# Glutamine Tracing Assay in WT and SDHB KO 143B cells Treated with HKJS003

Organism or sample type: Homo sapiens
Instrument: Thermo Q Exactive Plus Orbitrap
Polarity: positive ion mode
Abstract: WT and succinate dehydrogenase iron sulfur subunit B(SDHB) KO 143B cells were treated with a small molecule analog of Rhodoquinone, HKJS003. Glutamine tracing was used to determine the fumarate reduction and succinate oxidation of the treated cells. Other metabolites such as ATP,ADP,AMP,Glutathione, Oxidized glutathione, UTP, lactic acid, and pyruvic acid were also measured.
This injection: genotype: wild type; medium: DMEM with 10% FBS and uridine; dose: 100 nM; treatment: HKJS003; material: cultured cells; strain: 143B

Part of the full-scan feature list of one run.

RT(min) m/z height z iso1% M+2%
4.78 325.154 1.7e5 - - -
4.78 172.097 6.8e4 - - -
4.78 154.098 4.9e4 - - -
4.78 238.074 3.8e4 - - -
4.81 95.061 3.7e5 - - -
4.81 114.062 2.7e5 - - -
4.81 120.075 1.9e5 - - -
4.81 114.070 1.9e5 - - -
4.81 326.146 4.8e4 - - -
4.83 215.139 2.2e5 - - -
4.83 221.149 8.2e4 - - -
4.83 155.093 8.1e4 - - -
4.83 132.056 8.0e4 - - -
4.83 101.071 7.8e4 - - -
4.83 151.087 6.8e4 - - -
4.83 240.142 6.4e4 - - -
4.83 468.390 6.2e4 - - -
4.83 221.074 6.1e4 - - -
4.83 658.510 6.0e4 - - -
4.86 746.605 1.5e5 - - -
4.86 121.065 1.5e5 - - -
4.86 786.600 1.4e5 1 60 -
4.86 191.090 1.4e5 - - -
4.86 119.073 1.3e5 - - -
4.86 102.047 1.2e5 - - -
4.86 108.053 1.1e5 - - -
4.86 172.076 8.6e4 - - -
4.86 174.149 8.2e4 - - -
4.86 171.117 7.5e4 - - -
4.86 146.118 7.0e4 - - -
4.86 263.081 6.2e4 - - -
4.86 744.589 6.0e4 - - -
4.86 136.064 5.9e4 - - -
4.86 170.093 5.6e4 - - -
4.86 136.112 5.6e4 - - -
4.86 276.126 5.0e4 - - -
4.86 131.156 4.7e4 - - -
4.86 209.069 4.3e4 - - -
4.86 246.152 4.1e4 - - -
4.88 760.585 3.1e5 1 43 15
4.88 178.087 2.0e5 - - -
4.88 267.059 1.8e5 - - -
4.88 148.076 1.7e5 - - -
4.88 454.120 1.7e5 - - -
4.88 89.055 1.6e5 - - -
4.88 196.111 1.5e5 - - -
4.88 318.300 1.2e5 - - -
4.88 113.035 1.1e5 - - -
4.88 93.070 9.7e4 - - -
4.88 404.218 9.7e4 - - -
4.88 77.039 9.0e4 - - -
4.88 132.081 8.6e4 - - -
4.88 226.082 8.6e4 - - -
4.88 270.109 7.6e4 - - -
4.88 421.138 7.0e4 - - -
4.88 204.042 6.6e4 - - -
4.88 387.195 5.8e4 - - -
4.88 331.165 5.7e4 - - -
4.88 189.123 5.1e4 - - -
4.88 527.435 4.1e4 - - -
4.90 188.068 3.5e5 - - -
4.90 387.085 1.1e5 - - -
4.90 193.134 1.0e5 - - -
4.90 400.244 8.7e4 - - -
4.90 219.033 7.8e4 - - -
4.90 139.988 6.7e4 - - -
4.90 152.107 6.2e4 - - -
4.90 297.242 6.2e4 - - -
4.90 255.145 6.1e4 - - -
4.90 106.087 5.4e4 - - -
4.90 703.573 5.3e4 - - -
4.90 548.296 4.3e4 - - -
4.93 166.096 4.5e5 - - -
4.93 120.087 3.2e5 - - -
4.93 194.085 1.9e5 - - -
4.93 166.101 1.8e5 - - -
4.93 244.064 1.5e5 - - -
4.93 105.070 1.5e5 - - -
4.93 120.091 1.5e5 - - -
4.93 161.107 1.2e5 - - -
4.93 304.059 8.2e4 - - -
4.93 170.097 7.9e4 - - -
4.93 518.214 7.8e4 - - -
4.93 747.608 7.7e4 - - -
4.93 87.092 7.7e4 - - -
4.93 788.614 7.0e4 - - -
4.93 186.124 6.6e4 - - -
4.93 106.065 5.9e4 - - -
4.93 139.087 5.8e4 - - -
4.93 298.115 5.8e4 - - -
4.93 215.094 5.1e4 - - -
4.93 161.096 4.7e4 - - -
4.93 123.081 4.7e4 - - -
4.93 388.254 4.7e4 - - -
4.93 101.116 4.4e4 - - -
4.93 158.151 3.6e4 - - -
4.95 261.121 8.9e4 - - -
4.95 397.111 8.4e4 - - -
4.95 475.321 8.0e4 - - -
4.95 214.064 7.1e4 - - -
4.95 120.124 6.9e4 - - -
4.95 409.067 6.3e4 - - -
4.95 228.123 5.9e4 - - -
4.95 141.102 5.5e4 - - -
4.95 394.161 5.5e4 - - -
4.95 445.165 4.6e4 - - -
4.97 241.155 3.4e5 - - -
4.97 449.010 5.9e4 - - -
4.97 283.175 5.1e4 - - -
4.97 150.091 5.0e4 - - -
4.97 316.137 4.1e4 - - -
5.00 158.118 4.3e5 - - -
5.00 166.081 4.2e5 - - -
5.00 276.144 8.6e4 - - -
5.00 226.024 8.0e4 - - -
5.00 316.285 6.3e4 - - -
5.00 476.102 5.7e4 - - -
5.00 187.108 5.2e4 - - -
5.00 405.199 4.3e4 - - -
5.00 536.374 4.2e4 - - -
5.00 104.037 4.0e4 - - -
5.00 165.068 3.9e4 - - -
5.02 229.155 2.0e5 - - -
5.02 294.155 1.7e5 - - -
5.02 142.086 7.5e4 - - -
5.02 227.139 6.7e4 - - -
5.02 167.016 4.8e4 - - -
5.02 190.050 4.8e4 - - -
5.05 72.081 3.0e5 - - -
5.05 118.082 6.3e4 - - -
5.05 155.118 5.3e4 - - -
5.05 113.091 3.5e4 - - -
5.07 105.045 9.1e4 - - -
5.07 183.088 5.9e4 - - -
5.07 468.390 4.1e4 - - -
5.07 222.149 3.5e4 - - -
5.07 436.342 3.5e4 - - -
5.07 163.098 3.4e4 - - -
5.07 200.128 2.9e4 - - -
5.07 200.165 2.6e4 - - -
5.10 129.102 3.9e5 - - -
5.10 189.073 8.8e4 - - -
5.10 250.043 8.4e4 - - -
5.10 289.041 6.0e4 - - -
5.10 130.164 5.6e4 - - -
5.12 163.123 2.9e4 - - -
5.14 98.072 1.6e5 - - -
5.14 251.077 4.7e4 - - -
5.14 182.118 2.5e4 - - -
5.17 128.954 3.2e5 - - -
5.17 144.928 9.8e4 - - -
5.17 170.118 4.6e4 - - -
5.17 212.033 3.9e4 - - -
5.17 159.028 3.6e4 - - -
5.17 137.082 3.6e4 - - -
5.17 198.113 3.4e4 - - -
5.17 215.077 2.7e4 - - -
5.17 193.002 2.7e4 - - -
5.19 140.037 1.2e5 - - -
5.19 200.176 1.1e5 - - -
5.19 455.189 9.3e4 1 43 -
5.19 141.051 5.2e4 - - -
5.19 222.112 4.3e4 - - -
5.19 78.956 3.6e4 - - -
5.19 121.040 3.3e4 - - -
5.22 170.081 2.6e5 - - -
5.22 139.040 1.7e5 - - -
5.22 141.114 1.5e5 - - -
5.22 124.041 6.4e4 - - -
5.22 266.054 5.5e4 - - -
5.22 143.118 4.9e4 - - -
5.22 198.017 4.8e4 - - -
5.22 132.166 4.4e4 - - -
5.22 183.149 4.0e4 - - -
5.22 182.165 3.5e4 - - -
5.22 527.435 3.4e4 - - -
5.22 160.076 3.2e4 - - -
5.22 166.123 3.2e4 - - -
5.22 133.080 3.1e4 - - -
5.22 284.331 2.5e4 - - -
5.24 250.080 2.1e5 - - -
5.24 161.022 3.9e4 - - -
5.24 393.298 3.6e4 - - -
5.24 235.090 3.5e4 - - -
5.26 216.058 9.5e4 - - -
5.26 167.154 6.2e4 - - -
5.26 146.027 4.9e4 - - -
5.26 377.229 4.5e4 - - -
5.26 186.149 4.4e4 - - -
5.26 229.095 4.4e4 - - -
5.26 97.992 4.0e4 - - -
5.26 186.076 3.7e4 - - -
5.26 126.055 2.7e4 - - -
5.29 140.082 9.5e4 - - -
5.29 192.090 9.2e4 - - -
5.29 203.103 7.3e4 - - -
5.29 181.122 5.7e4 - - -
5.29 153.091 4.8e4 - - -
5.29 177.114 3.1e4 - - -
5.31 210.114 3.0e5 - - -
5.31 142.159 8.8e4 - - -
5.31 130.154 5.6e4 - - -
5.31 126.128 4.3e4 - - -
5.34 105.045 8.6e4 - - -
5.34 146.060 5.7e4 - - -
5.34 286.238 4.5e4 - - -
5.34 186.004 4.2e4 - - -
5.34 185.129 3.8e4 - - -
5.34 102.055 3.7e4 - - -
5.34 223.169 3.6e4 - - -
5.34 131.165 3.3e4 - - -
5.34 253.056 3.2e4 - - -
5.34 186.222 3.1e4 - - -
5.34 201.087 3.0e4 - - -
5.34 200.128 3.0e4 - - -
5.36 148.097 2.1e5 - - -
5.36 94.066 1.7e5 - - -
5.36 262.165 1.7e5 - - -
5.36 107.967 1.2e5 - - -
5.36 348.174 9.4e4 - - -
5.36 761.588 9.2e4 - - -
5.36 231.074 6.2e4 - - -
5.36 253.130 5.8e4 - - -
5.36 277.151 5.6e4 - - -
5.36 154.123 5.4e4 - - -
5.36 622.410 4.2e4 - - -
5.36 171.153 3.8e4 - - -
5.36 150.055 3.7e4 - - -
5.36 96.064 3.5e4 - - -
5.36 241.216 3.3e4 - - -
5.36 196.133 3.3e4 - - -
5.36 121.101 3.2e4 - - -
5.36 259.190 3.0e4 - - -
5.36 160.097 2.9e4 - - -
5.36 342.170 2.9e4 - - -
5.36 124.059 2.5e4 - - -
5.38 101.108 3.1e5 - - -
5.38 192.066 3.0e5 1 14 -
5.38 132.109 2.6e5 - - -
5.38 144.102 2.4e5 - - -
5.38 222.116 2.4e5 - - -
5.38 154.084 1.7e5 - - -
5.38 370.234 1.2e5 - - -
5.38 136.076 1.1e5 - - -
5.38 416.261 1.0e5 - - -
5.38 140.986 1.0e5 - - -
5.38 326.192 1.0e5 - - -
5.38 132.151 8.9e4 - - -
5.38 114.128 8.7e4 - - -
5.38 341.098 6.5e4 - - -
5.38 788.614 6.2e4 - - -
5.38 262.111 6.1e4 - - -
5.38 152.082 5.9e4 - - -
5.38 155.081 5.8e4 - - -
5.38 319.055 5.6e4 - - -
5.38 280.163 4.8e4 - - -
5.38 230.175 4.6e4 - - -
5.38 148.994 4.6e4 - - -
5.38 269.247 4.5e4 - - -
5.38 342.096 4.3e4 - - -
5.38 151.087 3.9e4 - - -
5.38 387.154 3.8e4 - - -
5.38 232.170 3.6e4 - - -
5.38 168.102 3.6e4 - - -
5.38 187.108 3.6e4 - - -
5.41 132.098 4.5e5 - - -
5.41 132.092 1.6e5 - - -
5.41 319.116 7.7e4 - - -
5.41 127.123 6.2e4 - - -
5.41 787.604 5.7e4 - - -
5.41 217.092 5.1e4 - - -
5.41 163.112 4.7e4 - - -
5.41 246.152 4.6e4 - - -
5.41 135.104 4.2e4 - - -
5.41 251.981 3.4e4 - - -
5.43 203.082 3.6e5 - - -
5.43 760.585 2.0e5 - - -
5.43 190.107 1.7e5 - - -
5.43 175.087 8.1e4 - - -
5.43 271.072 7.9e4 - - -
5.43 177.063 5.9e4 - - -
5.43 460.224 5.5e4 - - -
5.43 174.125 5.5e4 - - -
5.43 762.592 4.5e4 - - -
5.45 132.116 1.2e5 - - -
5.45 132.086 1.2e5 - - -
5.45 746.606 1.2e5 - - -
5.45 253.156 9.3e4 - - -
5.45 183.113 9.1e4 - - -
5.45 329.142 7.7e4 - - -
5.45 105.045 7.5e4 - - -
5.45 248.104 7.3e4 - - -
5.45 371.163 7.1e4 - - -
5.45 130.123 6.2e4 - - -
5.45 420.332 6.0e4 - - -
5.45 192.040 5.1e4 - - -
5.45 184.133 4.5e4 - - -
5.45 178.127 3.6e4 - - -
5.45 133.080 3.5e4 - - -
5.45 646.508 3.4e4 - - -
5.45 215.139 3.4e4 - - -
5.45 150.113 2.9e4 - - -
5.48 168.077 3.5e5 - - -
5.48 210.079 1.5e5 - - -
5.48 132.119 8.0e4 - - -
5.48 261.043 6.4e4 - - -
5.48 178.036 4.0e4 - - -
5.48 235.090 3.8e4 - - -
5.48 251.185 3.3e4 - - -
5.48 166.090 3.2e4 - - -
5.48 236.164 3.2e4 - - -
5.48 188.129 3.1e4 - - -
5.48 152.017 3.0e4 - - -
5.48 774.636 3.0e4 - - -
5.50 95.061 4.2e5 - - -
5.50 335.106 9.7e4 - - -
5.50 124.041 6.7e4 - - -
5.50 245.150 6.2e4 - - -
5.50 177.069 5.4e4 - - -
5.50 718.574 4.2e4 - - -
5.50 221.074 3.9e4 - - -
5.53 270.072 2.4e5 - - -
5.53 236.124 1.3e5 - - -
5.53 158.081 7.4e4 - - -
5.53 226.097 4.9e4 - - -
5.53 83.086 4.1e4 - - -
5.55 268.104 1.4e5 - - -
5.55 212.054 7.0e4 - - -
5.55 94.046 6.2e4 - - -
5.55 108.081 6.0e4 - - -
5.55 163.074 4.7e4 - - -
5.58 208.085 4.4e5 - - -
5.58 219.098 3.4e5 - - -
5.58 167.093 3.0e5 - - -
5.58 121.081 3.0e5 - - -
5.58 72.081 2.8e5 - - -
5.58 76.076 2.2e5 - - -
5.58 271.166 2.0e5 - - -
5.58 241.080 1.8e5 - - -
5.58 130.050 1.6e5 - - -
5.58 167.087 1.5e5 - - -
5.58 177.090 1.5e5 - - -
5.58 225.111 1.1e5 - - -
5.58 162.076 9.4e4 - - -
5.58 135.060 8.1e4 - - -
5.58 179.100 7.7e4 - - -
5.58 74.099 6.2e4 - - -
5.58 88.058 5.2e4 - - -
5.58 141.051 4.1e4 - - -
5.58 138.055 3.5e4 - - -
5.60 225.105 3.8e5 - - -
5.60 247.087 1.9e5 - - -
5.60 180.028 1.6e5 - - -
5.60 135.067 9.9e4 - - -
5.60 198.087 8.7e4 - - -
5.60 169.097 7.9e4 - - -
5.60 84.045 7.6e4 - - -
5.60 152.071 7.2e4 - - -
5.60 186.113 6.0e4 - - -
5.60 266.062 5.1e4 - - -
5.60 223.169 4.3e4 - - -
5.62 290.086 2.9e5 - - -
5.62 154.087 9.7e4 - - -
5.62 247.093 7.2e4 - - -
5.62 219.080 6.0e4 - - -
5.62 202.119 5.7e4 - - -
5.62 241.180 5.6e4 - - -
5.62 333.104 5.1e4 - - -
5.62 289.274 4.8e4 - - -
5.62 168.138 4.1e4 - - -
5.62 515.413 3.5e4 - - -
5.65 208.098 2.1e5 - - -
5.65 85.029 1.8e5 - - -
5.65 306.060 1.0e5 - - -
5.65 160.097 8.5e4 - - -
5.65 86.106 5.3e4 - - -
5.65 251.201 5.2e4 - - -
5.65 221.054 5.0e4 - - -
5.65 215.158 5.0e4 - - -
5.65 121.088 3.9e4 - - -
5.67 194.085 1.9e5 - - -
5.67 139.040 1.7e5 - - -
5.67 119.083 1.3e5 - - -
5.67 357.203 1.2e5 - - -
5.67 89.071 8.6e4 - - -
5.67 313.176 5.5e4 - - -
5.67 202.144 4.4e4 - - -
5.69 137.046 4.5e5 - - -
5.69 307.044 2.0e5 - - -
5.69 79.042 1.8e5 - - -
5.69 174.014 1.1e5 - - -
5.69 126.103 4.6e4 - - -
5.69 502.411 4.0e4 - - -
5.72 291.070 4.4e5 - - -
5.72 80.050 4.1e5 - - -
5.72 118.082 3.0e5 - - -
5.72 293.064 1.6e5 - - -
5.72 140.037 1.4e5 - - -
5.72 150.051 1.3e5 - - -
5.72 294.061 1.0e5 - - -
